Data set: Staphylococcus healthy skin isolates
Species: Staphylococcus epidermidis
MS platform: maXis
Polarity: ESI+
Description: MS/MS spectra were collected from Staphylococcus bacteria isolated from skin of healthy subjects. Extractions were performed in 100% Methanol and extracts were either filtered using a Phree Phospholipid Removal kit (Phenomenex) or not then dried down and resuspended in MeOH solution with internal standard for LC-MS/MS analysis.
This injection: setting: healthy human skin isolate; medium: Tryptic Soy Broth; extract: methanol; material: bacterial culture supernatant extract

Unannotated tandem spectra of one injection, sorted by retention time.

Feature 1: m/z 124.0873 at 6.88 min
123.041 <4>
123.101 <13>
123.963 <12>
124.036 <27>
124.085 <100>

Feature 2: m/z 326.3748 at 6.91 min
98.066 <64>
116.052 <63>
145.111 <85>
165.162 <48>
170.110 <23>
267.193 <55>
282.924 <100>
295.181 <83>
307.196 <80>
308.218 <68>
311.314 <44>

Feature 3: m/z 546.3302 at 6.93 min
233.084 <7>
235.852 <3>
248.011 <9>
254.097 <10>
261.107 <7>
263.045 <47>
264.051 <9>
273.065 <6>
304.340 <4>
319.112 <40>
323.229 <8>
332.133 <9>
352.977 <8>
375.042 <11>
375.162 <52>
376.173 <10>
377.141 <9>
431.057 <8>
431.158 <7>
431.226 <24>
431.265 <19>
432.228 <11>
460.291 <4>
486.992 <10>
487.191 <9>
487.296 <100>
488.308 <27>
509.276 <9>
528.304 <5>
543.381 <13>

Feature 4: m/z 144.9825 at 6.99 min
121.963 <100>
131.950 <13>
131.964 <16>
138.150 <5>
144.985 <90>

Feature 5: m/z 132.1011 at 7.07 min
86.098 <54>
87.084 <13>
121.960 <10>
122.964 <13>
132.103 <100>

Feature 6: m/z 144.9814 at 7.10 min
100.022 <17>
121.967 <32>
131.963 <6>
133.960 <12>
144.983 <100>

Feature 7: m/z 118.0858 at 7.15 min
83.593 <5>
118.085 <100>

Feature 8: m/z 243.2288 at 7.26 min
85.097 <25>
103.052 <24>
112.118 <5>
127.109 <18>
157.122 <26>
164.929 <27>
167.134 <26>
185.154 <30>
187.128 <16>
243.227 <100>

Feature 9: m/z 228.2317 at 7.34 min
211.104 <11>
228.233 <100>

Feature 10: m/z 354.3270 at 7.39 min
109.099 <32>
123.111 <23>
131.083 <29>
142.944 <20>
147.089 <30>
155.158 <7>
164.101 <18>
165.090 <27>
171.142 <21>
179.178 <24>
195.173 <16>
200.868 <8>
211.171 <29>
217.158 <16>
218.203 <22>
228.180 <41>
231.211 <23>
235.190 <17>
239.080 <7>
254.247 <22>
255.239 <17>
264.228 <22>
291.292 <11>
293.256 <17>
313.288 <34>
314.985 <21>
319.304 <35>
320.313 <18>
331.301 <100>
332.292 <16>
333.271 <24>
335.254 <18>
335.302 <14>
336.327 <77>
337.324 <15>
337.800 <18>

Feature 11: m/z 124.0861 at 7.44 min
123.038 <5>
123.082 <13>
123.941 <4>
123.964 <24>
124.037 <6>
124.087 <100>

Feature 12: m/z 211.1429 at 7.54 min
154.070 <10>
211.145 <100>

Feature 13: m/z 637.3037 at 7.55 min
163.923 <8>
178.974 <18>
218.076 <10>
260.981 <17>
283.109 <12>
336.937 <13>
336.987 <17>
337.020 <38>
367.301 <16>
393.094 <38>
394.096 <43>
402.029 <14>
462.281 <18>
520.150 <25>
525.129 <13>
525.180 <17>
581.182 <34>
581.234 <82>
582.240 <26>
583.255 <12>
637.301 <100>

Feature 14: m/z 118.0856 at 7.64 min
117.956 <19>
118.086 <100>

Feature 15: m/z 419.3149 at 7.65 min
211.158 <47>
212.928 <100>
219.105 <54>
235.081 <66>
304.833 <47>
353.216 <65>
353.275 <55>
417.333 <41>

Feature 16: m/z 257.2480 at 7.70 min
121.101 <94>
145.120 <67>
171.140 <100>

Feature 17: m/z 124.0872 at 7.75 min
106.121 <4>
109.093 <4>
124.084 <100>

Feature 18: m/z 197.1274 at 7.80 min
91.058 <12>
197.125 <100>

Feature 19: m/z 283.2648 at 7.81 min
107.074 <91>
137.111 <84>
163.136 <86>
165.929 <39>
171.124 <55>
181.147 <100>
185.123 <77>
189.190 <35>
195.090 <78>
195.173 <41>
199.205 <62>
209.186 <58>
225.209 <97>
238.099 <72>
243.848 <49>
245.027 <49>
247.232 <58>
248.246 <62>
265.240 <61>
266.236 <87>

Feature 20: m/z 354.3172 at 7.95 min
95.087 <23>
109.067 <19>
129.072 <17>
142.902 <20>
297.125 <18>
310.800 <23>
311.139 <16>
329.334 <26>
331.302 <100>
332.315 <11>
350.182 <23>
354.316 <31>

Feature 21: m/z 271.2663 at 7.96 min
137.101 <82>
165.056 <100>
193.127 <70>
211.111 <21>
217.197 <63>
247.758 <28>
254.242 <68>
267.272 <49>
269.169 <61>

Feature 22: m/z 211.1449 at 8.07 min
152.092 <9>
153.090 <11>
183.137 <9>
203.013 <7>
211.147 <100>

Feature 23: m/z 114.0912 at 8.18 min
94.107 <6>
114.089 <100>

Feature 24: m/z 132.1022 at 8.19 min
86.081 <6>
86.101 <9>
87.102 <12>
115.101 <9>
121.962 <39>
122.970 <9>
132.099 <100>

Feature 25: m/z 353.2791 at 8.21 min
158.990 <11>
184.989 <24>
200.877 <24>
209.116 <21>
225.075 <30>
225.090 <27>
230.144 <58>
312.175 <8>
331.260 <39>
331.304 <100>
349.918 <27>
350.098 <30>
351.177 <44>

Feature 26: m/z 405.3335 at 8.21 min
85.056 <5>
207.215 <6>
218.238 <6>
273.233 <7>
361.805 <6>
367.182 <4>
373.300 <4>
402.966 <3>
405.332 <100>

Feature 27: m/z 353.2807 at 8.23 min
107.962 <100>
170.848 <49>
275.213 <89>
331.308 <87>
332.313 <47>

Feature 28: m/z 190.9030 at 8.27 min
80.948 <49>
133.040 <44>
144.969 <32>
150.947 <26>
160.997 <39>
165.061 <38>
167.961 <27>
172.021 <26>
173.079 <49>
173.115 <38>
190.902 <100>

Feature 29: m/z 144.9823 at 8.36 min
103.955 <10>
121.908 <4>
121.966 <100>
122.023 <3>
122.966 <5>
131.963 <28>
144.985 <89>

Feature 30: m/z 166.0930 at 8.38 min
120.085 <40>
124.090 <27>
125.071 <11>
166.096 <100>

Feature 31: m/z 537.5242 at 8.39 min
107.968 <6>
197.075 <6>
206.875 <5>
212.125 <4>
217.114 <6>
221.146 <6>
231.194 <3>
253.265 <4>
254.839 <3>
261.113 <3>
281.289 <36>
282.276 <90>
283.277 <27>
299.271 <6>
299.306 <22>
300.304 <15>
335.182 <4>
337.366 <3>
339.831 <5>
340.750 <6>
365.135 <4>
368.808 <4>
369.806 <4>
377.032 <3>
385.786 <3>
407.081 <3>
446.709 <5>
462.706 <3>
477.041 <3>
485.376 <5>
499.293 <4>
519.433 <4>
521.274 <4>
535.013 <5>
535.347 <3>
537.532 <100>

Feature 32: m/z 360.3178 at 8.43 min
184.897 <100>
212.098 <84>
267.268 <41>
302.207 <62>

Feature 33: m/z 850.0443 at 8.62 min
163.000 <24>
203.128 <19>
254.977 <20>
309.021 <15>
313.915 <16>
317.929 <29>
323.871 <20>
323.900 <16>
326.937 <15>
336.790 <14>
372.091 <17>
415.056 <11>
433.753 <12>
445.086 <17>
471.967 <22>
520.700 <10>
531.084 <14>
538.440 <13>
543.933 <24>
555.412 <22>
561.958 <32>
563.961 <19>
568.970 <36>
586.746 <20>
607.666 <16>
649.239 <26>
675.960 <26>
675.983 <29>
684.884 <14>
693.972 <17>
807.848 <18>
808.008 <100>
809.002 <44>
810.016 <28>
848.245 <17>
850.034 <44>

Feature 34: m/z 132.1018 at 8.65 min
86.096 <44>
121.943 <8>
121.966 <85>
132.100 <100>

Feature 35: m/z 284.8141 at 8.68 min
225.107 <100>
230.847 <100>
283.236 <84>

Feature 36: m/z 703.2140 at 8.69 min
85.032 <15>
207.034 <13>
223.019 <21>
223.058 <34>
238.079 <11>
240.094 <19>
251.139 <16>
265.014 <12>
281.047 <13>
282.052 <11>
284.870 <16>
285.009 <35>
296.799 <12>
298.087 <34>
299.054 <49>
300.058 <15>
301.057 <13>
336.927 <11>
342.028 <13>
354.946 <12>
355.025 <13>
355.075 <60>
356.053 <15>
356.082 <17>
359.027 <19>
360.028 <12>
371.097 <100>
372.097 <37>
373.098 <20>
429.085 <19>
445.120 <26>
446.127 <24>
447.117 <21>
507.944 <12>
519.143 <19>
700.220 <13>

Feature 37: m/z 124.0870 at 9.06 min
123.084 <3>
124.055 <11>
124.087 <100>
124.119 <3>

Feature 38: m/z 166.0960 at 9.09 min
124.083 <9>
149.078 <13>
166.098 <100>

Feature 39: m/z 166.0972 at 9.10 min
120.074 <4>
121.080 <13>
124.108 <3>
125.073 <13>
149.056 <15>
166.097 <100>

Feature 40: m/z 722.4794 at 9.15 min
190.900 <8>
209.905 <7>
237.214 <6>
251.045 <8>
270.925 <8>
383.146 <15>
384.130 <6>
395.200 <7>
439.156 <9>
439.203 <33>
440.203 <8>
453.199 <7>
469.307 <7>
495.129 <6>
495.224 <19>
495.258 <50>
496.274 <14>
497.267 <8>
551.326 <24>
552.315 <17>
552.358 <8>
553.328 <7>
593.605 <7>
607.328 <11>
607.395 <39>
608.390 <14>
609.370 <9>
663.333 <7>
663.453 <100>
664.398 <11>
664.456 <43>
665.457 <11>
685.372 <7>
685.433 <22>
720.453 <7>
720.528 <6>
